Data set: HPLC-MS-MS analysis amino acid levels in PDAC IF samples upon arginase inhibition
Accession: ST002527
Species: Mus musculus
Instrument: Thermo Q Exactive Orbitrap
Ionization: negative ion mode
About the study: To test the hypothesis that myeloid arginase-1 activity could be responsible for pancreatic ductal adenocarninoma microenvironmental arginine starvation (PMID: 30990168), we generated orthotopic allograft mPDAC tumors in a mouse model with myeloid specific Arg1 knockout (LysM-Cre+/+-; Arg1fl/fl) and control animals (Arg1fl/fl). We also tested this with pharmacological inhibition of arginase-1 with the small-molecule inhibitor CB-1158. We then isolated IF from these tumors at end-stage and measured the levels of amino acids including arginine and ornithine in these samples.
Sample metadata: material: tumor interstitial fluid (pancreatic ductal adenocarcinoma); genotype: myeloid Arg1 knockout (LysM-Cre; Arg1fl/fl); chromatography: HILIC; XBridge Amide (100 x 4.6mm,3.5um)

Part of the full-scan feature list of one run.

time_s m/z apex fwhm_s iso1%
402 191.0198 2.6e6 22 6
402 278.0516 8.5e5 10 8
403 173.0092 1.6e7 19 6
403 99.0086 5.6e6 17 4
403 190.0358 2.2e6 16 6
403 112.9880 1.9e6 14 4
403 116.0717 1.3e6 36 -
403 236.0046 9.0e5 23 8
405 89.0246 1.9e7 16 -
405 226.0124 7.2e6 17 7
405 129.0194 6.9e6 20 5
405 60.0171 3.7e6 23 -
405 111.0088 3.4e6 16 4
405 61.0180 2.3e6 36 -
405 85.0298 1.4e6 13 4
405 347.0258 1.0e6 13 14
405 254.0153 8.5e5 16 6
406 155.0018 1.2e6 31 3
406 88.0407 9.4e5 13 -
408 119.0350 3.6e6 208 5
408 71.0139 2.7e6 16 3
408 128.0354 1.5e6 36 -
409 217.0030 3.3e6 49 6
412 137.0357 4.0e6 10 6
413 141.0170 1.7e7 20 4
413 156.9909 1.0e7 30 -
413 166.0180 1.7e6 11 4
416 135.0313 3.3e7 8 6
416 112.0516 1.1e6 8 4
417 89.0247 1.9e7 19 -
417 134.8948 4.8e6 6 -
417 103.0400 2.1e6 14 -
417 136.8917 1.5e6 4 -
417 96.9696 7.5e5 7 -
419 226.9964 6.8e7 7 7
419 279.0388 2.3e6 7 9
419 171.0080 1.6e6 6 5
419 145.0142 1.2e6 7 4
419 116.9725 7.3e5 22 -
420 92.9280 1.7e6 7 -
420 110.8990 1.4e6 24 -
420 130.8893 8.4e5 6 -
420 128.8922 7.4e5 7 -
426 124.9915 1.1e6 9 2
429 70.9461 7.9e5 12 -
433 117.0193 2.8e6 14 4
433 145.0506 2.2e6 12 5
433 133.0521 1.7e6 15 -
434 116.0353 9.6e5 19 -
434 132.0124 8.4e5 6 -
436 157.0367 1.6e7 6 4
436 128.0353 1.5e7 19 6
436 267.0734 1.0e7 7 9
436 208.9858 4.2e6 12 8
436 173.0092 3.4e6 7 5
436 61.9882 2.7e6 16 -
436 108.9019 2.1e6 25 -
436 147.0300 2.1e6 7 -
436 300.0396 2.0e6 6 -
436 92.9280 2.0e6 7 -
436 208.9346 1.8e6 6 -
436 142.0510 1.3e6 16 5
436 94.9250 1.3e6 24 -
436 210.9316 7.5e5 6 -
437 226.9964 2.5e7 7 6
437 103.0399 7.7e6 6 5
437 303.0502 6.6e6 6 9
437 129.0194 4.3e6 7 5
437 191.0198 3.5e6 7 6
437 141.0169 3.2e6 9 -
437 134.8946 3.0e6 10 -
437 298.9897 2.6e6 4 -
437 99.0086 1.7e6 7 -
437 129.0557 1.5e6 42 -
437 226.0123 1.2e6 9 -
437 190.0721 9.4e5 9 -
437 111.0087 9.2e5 9 -
437 145.0142 8.7e5 12 -
437 136.8917 7.7e5 10 -
439 130.0873 3.7e6 4 -
439 203.0826 2.1e6 7 8
439 156.9909 1.4e6 9 -
439 206.0457 7.4e5 9 17
440 89.0246 1.3e9 4 2
440 218.1033 1.1e7 9 10
440 125.0011 9.9e6 11 3
440 174.0989 7.8e6 10 -
440 164.0718 7.3e6 10 10
440 254.0800 3.5e6 10 9
440 171.0275 1.8e6 9 -
440 187.0021 1.3e6 10 -
441 151.0261 5.2e7 11 5
441 221.0122 1.7e7 13 5
441 201.0382 4.5e6 8 7
441 293.0333 3.9e6 10 -
441 217.0119 3.6e6 8 6
441 87.0091 2.5e6 26 -
441 146.9830 2.1e6 13 -
441 162.9570 1.8e6 11 -
441 71.0139 1.1e6 17 -
441 148.9801 7.2e5 10 -
443 89.0246 1.6e9 9 4
443 187.0420 8.2e7 11 6
443 186.0456 2.1e7 11 7
443 179.0561 9.6e6 8 6
443 130.0509 3.2e6 8 8
444 115.0206 9.2e5 17 -
446 89.0276 1.1e7 10 -
446 89.1127 2.5e6 13 -
446 89.4169 7.3e5 14 -
447 89.0014 3.9e6 8 -
447 88.9359 1.9e6 13 -
448 199.0378 1.0e7 11 6
448 197.8080 6.7e6 6 -
448 195.8109 5.1e6 6 -
448 199.8050 2.9e6 6 -
448 241.0846 1.0e6 16 11
448 253.0927 8.3e5 13 15
448 146.0460 7.4e5 10 -
448 80.9752 7.3e5 13 -
448 201.8021 7.1e5 6 -
450 209.0666 1.4e6 11 10
450 160.0615 1.3e6 10 -
450 91.0037 1.1e6 11 -
453 157.0118 8.5e5 18 -
454 89.0027 1.5e6 6 -
454 223.0823 1.5e6 13 12
454 112.9856 8.3e5 14 -
455 90.0278 2.3e7 14 -
455 89.0281 3.5e6 23 -
455 152.9958 1.1e6 10 -
457 130.0873 2.9e7 24 6
457 137.1045 2.5e7 14 -
457 61.9883 8.6e5 8 -
457 136.1011 7.3e5 14 -
460 127.0013 3.0e6 18 -
460 142.9752 1.3e6 27 3
461 89.0246 3.2e8 11 -
462 75.0089 6.2e6 6 -
462 256.0592 5.0e6 10 6
462 258.0747 1.3e6 8 9
464 154.0576 1.6e7 11 -
464 148.0438 1.4e7 11 4
464 142.9986 3.1e6 24 -
464 131.0349 1.3e6 8 6
465 187.0379 1.6e6 10 5
467 75.0089 1.0e7 10 2
468 146.0459 7.2e6 10 6
468 151.0611 2.0e6 11 5
470 217.0029 1.5e6 25 7
471 141.0169 1.3e7 25 -
471 156.9908 6.4e6 21 4
471 320.0624 9.1e5 10 14
471 302.0517 7.3e5 10 14
472 89.0246 2.2e8 20 4
472 128.0353 4.5e7 11 5
472 134.0491 1.1e6 10 -
475 146.0822 8.1e5 10 9
475 89.0019 7.9e5 7 -
476 190.0938 8.7e6 10 -
476 180.0666 6.8e6 10 -
476 215.0328 1.0e6 9 5
476 272.0540 8.3e5 7 -
476 187.0975 7.3e5 11 10
478 122.0856 2.2e7 13 0
478 121.0821 8.4e5 13 -
479 116.0717 4.3e7 13 5
479 89.0476 7.2e5 20 -
481 60.0171 2.3e6 8 -
481 286.9778 9.2e5 16 -
482 124.0073 3.1e8 11 0
482 125.0106 6.9e6 11 -
482 90.0278 5.6e6 14 -
482 105.0192 4.6e6 10 3
482 125.0066 2.1e6 8 -
482 125.0044 8.8e5 8 -
484 249.0219 1.6e7 8 3
484 79.9573 1.7e6 6 -
484 149.0454 1.1e6 16 -
485 124.0027 2.0e6 13 -
485 124.0110 1.3e6 13 -
485 121.0295 7.8e5 103 -
486 165.0193 1.5e6 14 9
488 300.0394 1.3e6 9 11
489 89.0246 1.5e8 13 -
489 175.0248 5.1e7 10 6
489 135.0299 2.9e7 11 4
489 61.0180 1.5e6 11 -
489 327.0569 1.0e6 7 8
489 222.1346 9.4e5 24 10
489 311.0619 7.4e5 7 12
491 226.9963 6.6e6 10 7
491 117.0193 2.8e6 9 -
491 173.0091 1.7e6 11 7
491 142.9985 1.6e6 11 -
491 208.9857 1.4e6 10 7
492 114.0560 2.9e7 11 6
492 120.0699 1.0e7 11 -
492 85.0298 6.6e6 4 -
492 245.0430 2.0e6 10 6
492 71.0139 1.4e6 7 -
492 113.0244 1.1e6 4 -
494 181.0718 5.7e6 11 7
494 131.0349 3.2e6 16 5
494 217.0482 2.0e6 11 8
494 321.0463 1.2e6 7 16
494 304.0708 1.0e6 12 8
496 129.0194 5.5e7 12 6
496 85.0298 1.3e7 9 3
498 179.0562 3.8e7 11 7
498 167.0211 1.9e7 9 5
498 161.0456 1.1e7 13 6
498 239.0771 8.9e6 11 8
498 191.0197 5.3e6 14 7
498 125.0179 4.4e6 11 5
498 60.0170 3.1e6 24 -
498 269.0876 2.8e6 11 8
498 228.0811 1.7e6 10 8
498 225.0615 1.1e6 11 7
499 215.0328 3.6e7 11 6
499 85.0299 1.1e7 6 4
499 119.0349 8.0e6 19 4
499 113.0244 5.3e6 9 5
499 71.0139 4.7e6 9 3
499 143.0350 3.6e6 13 5
499 165.0405 1.7e6 14 6
499 367.1055 9.2e5 11 17
501 101.0243 7.4e6 16 3
501 73.0296 2.1e6 14 -
501 295.0671 9.6e5 7 12
502 89.0246 1.2e8 12 -
502 115.0037 3.8e6 9 4
502 188.0565 7.8e5 9 8
504 103.0036 7.2e5 19 -
505 195.0510 4.3e7 17 7
505 60.0171 2.8e6 6 -
507 73.0296 8.0e6 14 2
507 88.0407 3.4e6 7 -
507 99.0086 1.8e6 9 -
508 117.0193 1.1e8 13 4
509 92.0476 2.2e6 6 -
509 65.0144 1.3e6 30 3
509 117.0157 8.1e5 9 -
511 88.0407 2.1e7 6 7
511 60.0171 2.8e6 4 -
512 89.0246 9.8e7 9 -
514 147.0299 1.4e7 10 5
514 174.0408 7.1e6 10 5
514 137.1044 2.2e6 42 -
514 108.0124 1.1e6 12 -
514 75.0089 7.9e5 50 -
515 130.0511 3.4e6 13 5
515 220.1189 1.3e6 12 8
517 88.0407 5.6e7 13 3
517 130.0622 1.4e7 11 4
517 92.0476 6.2e6 11 -
519 87.0090 7.4e5 6 -
521 387.1652 1.3e6 8 12
522 118.0510 2.1e7 16 4
522 123.0614 1.2e7 16 0
522 129.0194 1.1e7 14 5
522 74.0248 5.1e6 6 -
522 111.0087 1.5e6 11 5
524 173.0092 1.9e7 10 6
524 61.0179 1.9e6 20 -
524 102.0559 1.4e6 6 -
524 302.1010 8.7e5 13 12
524 324.0937 8.1e5 13 10
525 133.0142 2.0e8 26 5
525 316.1168 2.0e7 13 9
525 115.0037 1.1e7 26 4
525 242.0798 3.5e6 13 8
525 60.0170 3.2e6 40 -
525 85.0298 2.7e6 11 4
525 292.0722 1.1e6 14 7
527 403.1490 4.3e6 9 14
527 71.0139 1.5e6 10 -
528 146.0459 1.2e8 11 6
528 128.0354 2.0e7 14 3
528 152.0596 9.6e6 11 -
528 102.0559 2.2e6 8 -
531 74.0248 2.3e7 6 2
531 255.2328 1.0e6 160 -
532 283.2641 1.4e6 159 21
532 133.0095 1.3e6 26 -
532 193.0353 7.5e5 10 -
534 74.0248 2.5e7 10 2
534 77.0286 2.5e6 16 -
535 137.0406 8.8e6 13 -
535 160.0615 2.4e6 11 6
537 132.0303 5.3e7 13 4
537 145.0618 3.8e7 14 4
537 127.0514 4.8e6 14 4
538 214.0486 1.6e7 13 5
538 88.0407 7.8e6 14 2
539 346.0560 2.4e6 17 12
539 112.0516 1.5e6 53 -
542 90.0278 2.5e6 10 -
544 104.0352 9.3e6 7 4
544 171.0065 5.8e6 13 3
545 168.9908 2.9e6 12 3
545 96.9695 1.8e6 12 -
545 359.2177 7.1e5 9 -
547 179.1052 3.1e7 12 1
547 136.0993 1.5e7 12 -
547 131.0463 8.9e6 12 4
547 88.0408 5.4e6 6 -
547 174.0884 4.6e6 12 5
547 131.0826 2.2e6 12 4
547 229.0117 9.4e5 13 5
547 178.1019 9.0e5 12 -
547 377.0858 8.4e5 7 14
548 154.0623 1.5e7 9 6
548 163.0735 1.5e7 9 -
548 104.0352 1.1e7 7 3
548 108.0424 7.0e6 12 -
548 323.0287 7.9e5 13 11
550 65.0145 1.2e6 14 -
551 89.0246 6.6e7 12 -
551 341.1092 2.3e6 12 14
551 401.1304 1.9e6 12 17
551 119.0170 1.5e6 9 4
551 179.0382 1.3e6 10 4
551 277.0822 1.1e6 12 -
553 161.0455 1.8e6 13 5
553 202.0123 7.3e5 9 5
554 74.0249 3.1e6 6 -
555 60.0171 3.0e6 6 -
555 65.0144 1.2e6 63 -
557 96.9599 1.0e6 7 -
558 74.0248 2.3e6 6 -
558 90.0278 1.7e6 19 -
558 132.9464 1.5e6 14 2
558 156.9975 1.2e6 16 -
558 156.9962 9.4e5 17 -
560 61.0179 2.0e6 9 -
561 156.9908 1.8e8 16 5
561 352.9451 1.0e7 10 8
561 254.9678 9.0e6 13 5
561 142.9752 5.7e6 16 3
561 450.9220 3.9e6 10 10
561 187.0014 2.4e6 16 5
564 434.9483 3.6e6 10 11
564 60.0170 3.4e6 13 -
565 89.0246 4.1e7 16 -
565 336.9710 9.7e6 10 8
565 61.0180 1.8e6 13 -
567 89.0246 3.4e7 4 -
567 238.9938 1.3e7 14 6
567 418.9743 7.1e6 11 9
567 239.0771 3.7e6 14 8
567 179.0561 2.8e6 14 -
567 141.0614 1.3e6 14 -
568 140.9706 9.5e5 8 -
570 88.0406 2.3e6 16 -
571 320.9971 2.3e7 18 8
571 60.0171 3.4e6 11 -
571 141.0354 8.0e5 20 -
571 388.9846 7.3e5 16 -
572 403.0003 1.5e7 20 10
572 141.0215 2.1e6 56 -
572 306.9813 7.2e5 16 11
574 485.0030 8.1e6 20 13
574 118.9695 9.3e5 58 -
574 141.8007 8.3e5 6 -
574 140.2399 8.3e5 11 -
575 141.0169 5.1e8 13 -
575 127.0013 1.4e7 51 3
577 171.0275 4.4e6 51 -
577 116.9725 2.9e6 20 -
577 291.0073 2.5e6 39 8
577 209.0043 2.0e6 41 7
578 89.0246 2.7e7 14 -
578 141.0111 4.1e6 35 4
578 141.0259 8.1e5 29 -
578 124.0015 7.3e5 45 -
581 223.0199 7.9e7 45 -
581 141.0227 3.7e6 52 -
581 373.0108 1.7e6 34 11
581 141.0061 7.3e5 31 -
582 305.0231 7.4e7 41 8
582 387.0263 4.5e7 38 10
582 469.0293 1.8e7 37 12
582 141.0624 1.6e6 11 5
584 60.0170 3.7e6 5 -
585 142.0202 2.3e7 53 16
585 224.0232 4.7e6 43 18
585 88.0406 1.9e6 21 -
585 417.3224 1.2e6 122 -
585 141.0365 1.0e6 8 -
585 455.0137 9.0e5 38 -
588 140.9706 1.4e6 14 -
589 60.0170 3.7e6 10 -
592 141.0169 4.8e8 15 -
595 141.0078 8.1e5 36 -
596 116.9725 2.7e6 35 -
600 61.0181 1.8e6 13 -
600 140.9732 9.5e5 11 -
602 141.0626 1.4e6 10 6
603 141.3682 9.5e5 6 -
